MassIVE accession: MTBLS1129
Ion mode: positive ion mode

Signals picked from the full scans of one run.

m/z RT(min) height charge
318.119 6.17 5.0e3 -
318.625 6.18 6.4e3 -
295.192 6.18 5.6e3 -
474.358 6.20 7.9e3 1
399.769 6.20 7.3e3 -
124.086 6.22 3.1e4 -
184.002 6.23 9.4e3 -
332.332 6.23 4.9e3 1
370.355 6.23 5.5e3 -
303.231 6.24 1.4e4 1
185.115 6.24 5.7e3 -
504.307 6.24 1.6e4 1
140.999 6.24 1.0e4 -
796.538 6.25 1.1e4 1
239.966 6.25 6.8e3 -
61.008 6.25 6.8e3 -
99.513 6.25 5.0e3 -
292.654 6.26 2.8e4 2
757.466 6.26 1.3e4 -
336.309 6.27 2.5e4 1
316.230 6.27 1.9e4 1
331.181 6.27 4.9e3 -
568.336 6.27 2.1e4 1
151.096 6.27 1.3e4 -
490.227 6.27 1.1e4 1
329.208 6.27 1.1e4 1
390.337 6.27 8.6e3 1
380.340 6.27 7.5e3 -
165.103 6.27 6.3e3 2
555.235 6.27 5.9e3 -
313.554 6.27 5.1e3 -
265.600 6.27 4.9e3 -
335.278 6.28 5.1e4 -
449.197 6.28 4.9e4 1
477.275 6.28 2.0e4 -
255.628 6.28 1.7e4 2
454.678 6.28 1.3e4 -
538.248 6.28 1.1e4 1
365.136 6.28 1.0e4 1
375.205 6.28 9.2e3 1
380.335 6.28 7.2e3 -
473.265 6.28 1.7e4 2
490.222 6.28 1.1e4 1
282.277 6.28 8.9e3 1
472.213 6.28 7.3e3 -
433.228 6.28 7.3e3 -
945.519 6.28 6.8e3 1
605.306 6.28 5.7e3 -
713.442 6.29 3.2e4 1
513.263 6.29 1.6e4 2
505.276 6.29 7.6e3 2
987.567 6.29 3.6e4 1
450.357 6.29 2.6e4 1
647.435 6.29 8.9e3 -
752.943 6.29 7.0e3 1
472.767 6.29 5.4e3 -
540.316 6.29 4.8e3 -
486.299 6.30 1.5e4 2
482.735 6.30 1.2e4 2
993.124 6.30 5.9e3 1
971.595 6.30 5.8e3 1
685.391 6.30 5.5e3 1
302.637 6.30 4.8e3 -
366.336 6.31 3.4e4 1
500.851 6.31 2.2e4 -
764.974 6.31 9.6e3 -
503.280 6.31 8.9e3 -
564.774 6.31 5.9e3 -
140.543 6.31 5.6e3 -
290.176 6.31 4.9e3 -
275.634 6.31 4.9e3 -
280.170 6.31 4.6e4 -
754.988 6.31 4.5e4 2
524.299 6.31 4.2e4 2
499.206 6.31 4.1e4 -
267.943 6.31 3.7e4 -
991.989 6.31 3.3e4 1
259.658 6.31 2.4e4 2
500.678 6.31 2.4e4 -
269.647 6.31 2.2e4 -
502.108 6.31 2.2e4 -
289.177 6.31 2.2e4 2
177.957 6.31 1.7e4 -
517.313 6.31 1.6e4 2
269.160 6.31 1.6e4 -
258.640 6.31 1.6e4 -
351.202 6.31 1.4e4 3
297.146 6.31 1.3e4 2
534.789 6.31 1.3e4 1
521.638 6.31 1.2e4 3
277.665 6.31 1.2e4 2
522.795 6.31 1.2e4 1
763.263 6.31 1.2e4 2
342.335 6.31 1.1e4 1
516.047 6.31 9.6e3 -
772.464 6.31 8.9e3 2
268.318 6.31 8.2e3 -
796.971 6.31 8.1e3 -
788.981 6.31 8.1e3 1
997.671 6.31 7.8e3 1
595.260 6.31 7.6e3 1
336.219 6.31 7.2e3 -
291.617 6.31 6.8e3 2
730.403 6.31 6.5e3 2
500.981 6.31 6.3e3 -
270.144 6.31 6.1e3 -
159.947 6.31 5.8e3 -
296.055 6.31 4.9e3 -
507.554 6.31 4.8e3 -
184.073 6.32 4.9e4 1
564.314 6.32 2.5e4 1
525.301 6.32 1.8e4 2
557.797 6.32 1.6e4 2
258.643 6.32 1.6e4 -
565.783 6.32 1.4e4 2
374.189 6.32 1.3e4 2
805.465 6.32 1.2e4 2
485.775 6.32 9.1e3 -
543.273 6.32 9.0e3 2
148.531 6.32 6.4e3 -
926.517 6.32 6.2e3 1
641.364 6.32 5.9e3 1
298.146 6.32 5.3e3 2
268.824 6.32 5.3e3 -
765.979 6.32 4.0e4 2
797.475 6.32 1.6e4 2
502.285 6.32 1.1e4 -
557.289 6.32 8.8e3 -
603.411 6.32 8.0e3 -
260.658 6.32 5.2e3 -
597.282 6.33 4.1e4 -
518.732 6.33 2.4e4 -
598.278 6.33 1.2e4 -
475.215 6.33 9.6e3 -
602.273 6.33 8.0e3 -
768.001 6.33 4.8e3 2
520.327 6.33 5.0e4 1
444.367 6.33 2.4e4 1
301.634 6.33 1.9e4 2
775.984 6.33 1.2e4 2
240.099 6.33 8.7e3 -
789.484 6.33 8.2e3 2
528.320 6.34 4.1e4 2
559.384 6.34 1.3e4 -
318.118 6.34 8.8e3 -
665.259 6.34 5.0e3 1
603.296 6.34 2.1e4 1
318.616 6.34 8.5e3 -
586.304 6.34 7.4e3 -
576.655 6.34 6.8e3 -
570.351 6.34 6.2e3 1
299.170 6.34 5.1e3 -
604.435 6.34 4.7e3 -
522.588 6.35 2.3e4 -
272.666 6.35 8.7e3 2
618.248 6.35 5.3e3 -
606.308 6.35 1.3e4 -
365.133 6.35 1.2e4 1
532.619 6.35 1.0e4 -
560.411 6.35 7.1e3 -
322.632 6.35 6.7e3 2
553.313 6.36 6.6e3 -
471.331 6.36 3.1e4 -
399.250 6.36 2.3e4 -
435.308 6.36 5.4e3 2
421.233 6.37 4.1e4 -
400.703 6.37 2.6e4 1
422.324 6.37 2.2e4 1
516.385 6.37 1.2e4 -
509.287 6.37 7.4e3 -
488.583 6.37 7.4e3 -
400.812 6.37 7.1e3 1
427.305 6.37 3.9e4 -
332.332 6.37 2.6e4 1
271.151 6.37 9.8e3 -
383.278 6.38 2.8e4 -
472.359 6.38 1.9e4 -
428.333 6.38 1.8e4 1
337.273 6.38 1.3e4 1
271.154 6.38 1.0e4 -
405.462 6.38 8.3e3 -
384.304 6.38 8.3e3 -
465.260 6.38 5.9e3 1
315.181 6.38 5.0e3 -
473.264 6.38 1.3e4 1
547.234 6.38 8.9e3 1
531.266 6.38 8.4e3 1
408.290 6.38 7.9e3 1
356.279 6.38 5.6e3 -
214.917 6.39 2.8e4 -
143.996 6.39 1.3e4 -
110.008 6.39 9.9e3 -
167.012 6.39 9.5e3 -
123.040 6.39 9.0e3 -
255.945 6.39 8.0e3 -
272.933 6.39 4.7e3 -
97.991 6.39 2.4e4 -
142.976 6.39 2.0e4 -
317.209 6.39 1.6e4 -
112.977 6.39 1.0e4 -
